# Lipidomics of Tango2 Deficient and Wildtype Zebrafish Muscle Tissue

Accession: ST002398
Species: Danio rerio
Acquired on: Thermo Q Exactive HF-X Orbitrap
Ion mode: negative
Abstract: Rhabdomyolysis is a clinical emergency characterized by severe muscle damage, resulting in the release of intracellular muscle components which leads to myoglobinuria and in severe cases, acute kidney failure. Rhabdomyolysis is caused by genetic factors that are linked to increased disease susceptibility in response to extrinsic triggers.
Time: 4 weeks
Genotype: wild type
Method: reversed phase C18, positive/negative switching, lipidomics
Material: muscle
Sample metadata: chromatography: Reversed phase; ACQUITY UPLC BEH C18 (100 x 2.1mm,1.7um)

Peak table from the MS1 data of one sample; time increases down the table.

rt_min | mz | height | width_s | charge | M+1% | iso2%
15.30 | 242.987 | 1.7e5 | 12 | - | - | -
15.32 | 288.991 | 2.8e5 | 9 | - | - | -
15.32 | 358.994 | 2.1e5 | 48 | - | - | -
15.32 | 455.013 | 2.0e5 | 11 | - | - | -
15.32 | 433.010 | 1.6e5 | 11 | - | - | -
15.35 | 743.769 | 2.5e5 | 19 | - | - | -
15.35 | 719.588 | 1.8e5 | 9 | - | - | -
15.37 | 1042.056 | 3.7e5 | 11 | 1 | 81 | -
15.37 | 440.996 | 3.6e5 | 36 | - | - | -
15.37 | 569.024 | 2.9e5 | 11 | - | - | -
15.37 | 245.079 | 2.3e5 | 84 | - | - | -
15.37 | 1499.997 | 2.1e5 | 5 | - | - | -
15.37 | 469.029 | 1.7e5 | 12 | - | - | -
15.37 | 439.019 | 1.7e5 | 11 | - | - | -
15.37 | 329.003 | 1.6e5 | 11 | - | - | -
15.37 | 408.991 | 1.6e5 | 16 | - | - | -
15.39 | 745.783 | 1.0e6 | 20 | - | - | -
15.39 | 731.767 | 5.6e5 | 23 | 1 | 70 | -
15.39 | 301.673 | 3.5e5 | 25 | - | - | -
15.39 | 558.039 | 2.7e5 | 16 | - | - | -
15.39 | 417.016 | 2.3e5 | 31 | - | - | -
15.39 | 435.007 | 2.0e5 | 50 | - | - | -
15.39 | 374.988 | 1.7e5 | 8 | - | - | -
15.41 | 863.602 | 4.6e5 | 11 | - | - | -
15.41 | 919.167 | 3.2e5 | 104 | - | - | -
15.41 | 631.047 | 2.8e5 | 19 | - | - | -
15.41 | 541.028 | 2.7e5 | 24 | - | - | -
15.41 | 1566.973 | 2.4e5 | 9 | - | - | -
15.41 | 356.997 | 2.1e5 | 55 | - | - | -
15.41 | 460.155 | 2.0e5 | 40 | - | - | -
15.41 | 278.987 | 2.0e5 | 18 | - | - | -
15.41 | 397.009 | 1.7e5 | 15 | - | - | -
15.44 | 863.513 | 1.0e6 | 9 | - | - | -
15.44 | 218.980 | 2.7e5 | 118 | - | - | -
15.44 | 475.019 | 2.1e5 | 15 | - | - | -
15.44 | 375.006 | 2.1e5 | 25 | - | - | -
15.44 | 970.998 | 1.8e5 | 12 | - | - | -
15.46 | 1012.045 | 7.9e5 | 7 | 1 | 74 | 26
15.46 | 401.021 | 2.1e5 | 15 | - | - | -
15.46 | 273.827 | 2.0e5 | 55 | - | - | -
15.46 | 248.922 | 1.9e5 | 18 | - | - | -
15.46 | 397.227 | 1.8e5 | 13 | - | - | -
15.48 | 535.794 | 1.1e6 | 183 | - | - | -
15.48 | 759.799 | 7.1e5 | 23 | 1 | 60 | -
15.48 | 746.787 | 6.0e5 | 21 | - | - | -
15.48 | 235.926 | 3.0e5 | 54 | - | - | -
15.48 | 465.787 | 2.9e5 | 33 | - | - | -
15.48 | 1472.967 | 2.4e5 | 9 | - | - | -
15.48 | 736.587 | 2.4e5 | 13 | - | - | -
15.48 | 323.013 | 2.2e5 | 32 | - | - | -
15.48 | 830.594 | 2.2e5 | 7 | - | - | -
15.48 | 449.023 | 1.8e5 | 15 | - | - | -
15.53 | 301.689 | 4.6e5 | 25 | - | - | -
15.53 | 835.536 | 2.9e5 | 32 | - | - | -
15.53 | 680.028 | 2.7e5 | 50 | - | - | -
15.53 | 852.575 | 1.7e5 | 8 | - | - | -
15.55 | 257.003 | 1.7e5 | 25 | - | - | -
15.57 | 864.517 | 3.9e5 | 43 | - | - | -
15.57 | 863.589 | 3.1e5 | 11 | - | - | -
15.57 | 353.003 | 2.5e5 | 43 | - | - | -
15.57 | 445.010 | 2.4e5 | 11 | - | - | -
15.57 | 1446.952 | 2.4e5 | 7 | - | - | -
15.57 | 789.549 | 1.9e5 | 15 | - | - | -
15.57 | 501.036 | 1.9e5 | 16 | - | - | -
15.57 | 343.018 | 1.9e5 | 12 | - | - | -
15.57 | 717.751 | 1.6e5 | 9 | - | - | -
15.59 | 828.578 | 3.9e5 | 15 | - | - | -
15.59 | 862.524 | 3.6e5 | 15 | - | - | -
15.59 | 824.547 | 2.8e5 | 12 | - | - | -
15.59 | 417.033 | 1.8e5 | 16 | - | - | -
15.59 | 569.023 | 1.7e5 | 9 | - | - | -
15.61 | 867.085 | 3.4e5 | 39 | - | - | -
15.61 | 461.793 | 2.4e5 | 9 | - | - | -
15.61 | 200.805 | 1.7e5 | 8 | - | - | -
15.64 | 353.200 | 3.7e5 | 28 | - | - | -
15.64 | 469.010 | 2.6e5 | 11 | - | - | -
15.64 | 274.993 | 1.8e5 | 9 | - | - | -
15.64 | 363.006 | 1.7e5 | 9 | - | - | -
15.66 | 1075.078 | 2.9e5 | 37 | - | - | -
15.66 | 332.997 | 2.7e5 | 54 | - | - | -
15.66 | 300.991 | 1.9e5 | 12 | - | - | -
15.66 | 337.205 | 1.7e5 | 15 | - | - | -
15.68 | 449.004 | 2.4e5 | 9 | - | - | -
15.68 | 244.984 | 2.2e5 | 11 | - | - | -
15.68 | 610.037 | 2.2e5 | 12 | - | - | -
15.68 | 321.211 | 1.7e5 | 24 | - | - | -
15.68 | 842.063 | 1.6e5 | 11 | - | - | -
15.70 | 1084.104 | 2.8e5 | 8 | - | - | -
15.70 | 242.987 | 2.2e5 | 17 | - | - | -
15.70 | 305.002 | 2.1e5 | 42 | - | - | -
15.70 | 222.830 | 1.8e5 | 25 | - | - | -
15.70 | 423.007 | 1.6e5 | 11 | - | - | -
15.73 | 878.079 | 2.3e5 | 27 | - | - | -
15.73 | 793.067 | 2.3e5 | 13 | - | - | -
15.73 | 855.093 | 2.0e5 | 8 | - | - | -
15.75 | 1486.166 | 2.2e5 | 5 | - | - | -
15.75 | 396.879 | 1.7e5 | 11 | - | - | -
15.77 | 773.815 | 5.3e5 | 27 | - | - | -
15.77 | 413.004 | 1.8e5 | 11 | - | - | -
15.77 | 240.990 | 1.8e5 | 13 | - | - | -
15.77 | 425.022 | 1.7e5 | 11 | - | - | -
15.79 | 218.885 | 4.6e5 | 17 | - | - | -
15.79 | 862.524 | 3.0e5 | 7 | - | - | -
15.79 | 401.004 | 1.9e5 | 24 | - | - | -
15.79 | 290.987 | 1.6e5 | 13 | - | - | -
15.82 | 1566.969 | 3.1e5 | 76 | - | - | -
15.82 | 1487.175 | 3.0e5 | 5 | - | - | -
15.82 | 861.056 | 2.9e5 | 23 | - | - | -
15.82 | 395.011 | 2.7e5 | 203 | - | - | -
15.84 | 787.831 | 9.6e5 | 20 | 1 | 61 | 31
15.84 | 1054.090 | 8.1e5 | 8 | 1 | 90 | -
15.84 | 1456.025 | 2.8e5 | 21 | - | - | -
15.84 | 303.006 | 2.3e5 | 20 | - | - | -
15.84 | 283.000 | 2.2e5 | 42 | - | - | -
15.84 | 581.528 | 2.0e5 | 8 | - | - | -
15.84 | 277.008 | 1.7e5 | 19 | - | - | -
15.86 | 774.818 | 3.4e5 | 19 | - | - | -
15.86 | 612.040 | 2.8e5 | 62 | - | - | -
15.86 | 248.996 | 2.4e5 | 21 | - | - | -
15.86 | 742.539 | 2.3e5 | 16 | - | - | -
15.86 | 802.565 | 2.0e5 | 11 | - | - | -
15.86 | 248.922 | 1.7e5 | 23 | - | - | -
15.86 | 359.013 | 1.7e5 | 24 | - | - | -
15.86 | 558.038 | 1.6e5 | 9 | - | - | -
15.88 | 736.588 | 2.5e5 | 67 | 1 | 76 | -
15.88 | 445.009 | 1.9e5 | 15 | - | - | -
15.88 | 294.183 | 1.8e5 | 20 | - | - | -
15.90 | 863.502 | 7.3e5 | 13 | - | - | -
15.90 | 747.498 | 2.3e5 | 15 | - | - | -
15.90 | 922.169 | 1.8e5 | 12 | - | - | -
15.93 | 1365.980 | 3.9e5 | 219 | - | - | -
15.95 | 487.020 | 2.0e5 | 8 | - | - | -
15.95 | 283.945 | 2.0e5 | 27 | - | - | -
15.97 | 863.554 | 8.3e5 | 13 | 1 | 28 | -
15.97 | 801.844 | 6.0e5 | 33 | - | - | -
15.97 | 701.514 | 2.2e5 | 8 | - | - | -
15.99 | 839.087 | 2.7e5 | 23 | - | - | -
15.99 | 1477.003 | 2.2e5 | 21 | - | - | -
15.99 | 322.993 | 2.1e5 | 25 | - | - | -
15.99 | 862.509 | 2.1e5 | 8 | - | - | -
15.99 | 374.988 | 2.0e5 | 23 | - | - | -
15.99 | 368.997 | 1.8e5 | 7 | - | - | -
16.02 | 218.881 | 6.0e5 | 29 | - | - | -
16.04 | 228.989 | 3.0e5 | 60 | - | - | -
16.04 | 747.619 | 2.0e5 | 16 | - | - | -
16.04 | 354.999 | 2.0e5 | 9 | - | - | -
16.04 | 323.012 | 1.7e5 | 8 | - | - | -
16.04 | 499.019 | 1.6e5 | 15 | - | - | -
16.06 | 218.873 | 2.3e5 | 15 | - | - | -
16.06 | 298.993 | 2.0e5 | 11 | - | - | -
16.08 | 862.610 | 1.3e6 | 13 | - | - | -
16.11 | 539.788 | 1.0e6 | 196 | - | - | -
16.11 | 540.037 | 2.9e5 | 91 | - | - | -
16.11 | 246.999 | 2.6e5 | 7 | - | - | -
16.11 | 539.031 | 2.6e5 | 21 | - | - | -
16.13 | 531.799 | 6.0e5 | 154 | - | - | -
16.13 | 791.547 | 2.3e5 | 32 | - | - | -
16.13 | 465.787 | 2.3e5 | 12 | - | - | -
16.13 | 715.612 | 2.1e5 | 13 | - | - | -
16.13 | 396.879 | 2.1e5 | 32 | - | - | -
16.13 | 907.193 | 2.0e5 | 11 | - | - | -
16.13 | 345.015 | 1.7e5 | 19 | - | - | -
16.15 | 802.849 | 3.8e5 | 34 | - | - | -
16.15 | 1008.262 | 1.6e5 | 12 | - | - | -
16.17 | 680.028 | 3.0e5 | 36 | - | - | -
16.17 | 324.990 | 2.3e5 | 126 | - | - | -
16.17 | 375.006 | 2.1e5 | 13 | - | - | -
16.17 | 279.006 | 2.0e5 | 32 | - | - | -
16.20 | 242.987 | 2.3e5 | 13 | - | - | -
16.20 | 460.155 | 2.3e5 | 66 | - | - | -
16.22 | 1097.142 | 5.2e5 | 5 | - | - | -
16.22 | 815.862 | 4.6e5 | 28 | - | - | -
16.22 | 301.675 | 4.1e5 | 19 | - | - | -
16.22 | 923.165 | 2.3e5 | 24 | - | - | -
16.22 | 855.093 | 2.2e5 | 31 | - | - | -
16.24 | 207.139 | 5.1e5 | 138 | - | - | -
16.24 | 1096.138 | 4.2e5 | 9 | - | - | -
16.24 | 1473.980 | 3.1e5 | 24 | - | - | -
16.24 | 423.007 | 1.7e5 | 13 | - | - | -
16.24 | 505.011 | 1.6e5 | 15 | - | - | -
16.24 | 408.991 | 1.6e5 | 24 | - | - | -
16.26 | 829.879 | 8.5e5 | 21 | 1 | 71 | 39
16.26 | 1448.969 | 2.5e5 | 8 | - | - | -
16.26 | 1554.231 | 2.3e5 | 7 | - | - | -
16.26 | 911.144 | 2.2e5 | 21 | - | - | -
16.28 | 844.898 | 3.2e5 | 62 | - | - | -
16.31 | 863.507 | 8.8e5 | 16 | 1 | 43 | -
16.31 | 816.866 | 3.1e5 | 25 | - | - | -
16.31 | 496.103 | 2.2e5 | 16 | - | - | -
16.31 | 315.007 | 1.7e5 | 19 | - | - | -
16.31 | 433.010 | 1.6e5 | 12 | - | - | -
16.31 | 319.000 | 1.6e5 | 28 | - | - | -
16.33 | 861.605 | 2.9e5 | 16 | - | - | -
16.33 | 862.514 | 2.2e5 | 16 | - | - | -
16.33 | 551.846 | 1.9e5 | 11 | - | - | -
16.33 | 399.006 | 1.8e5 | 11 | - | - | -
16.33 | 206.972 | 1.7e5 | 27 | - | - | -
16.33 | 469.029 | 1.6e5 | 12 | - | - | -
16.35 | 293.180 | 9.0e5 | 156 | - | - | -
16.35 | 878.079 | 2.6e5 | 30 | - | - | -
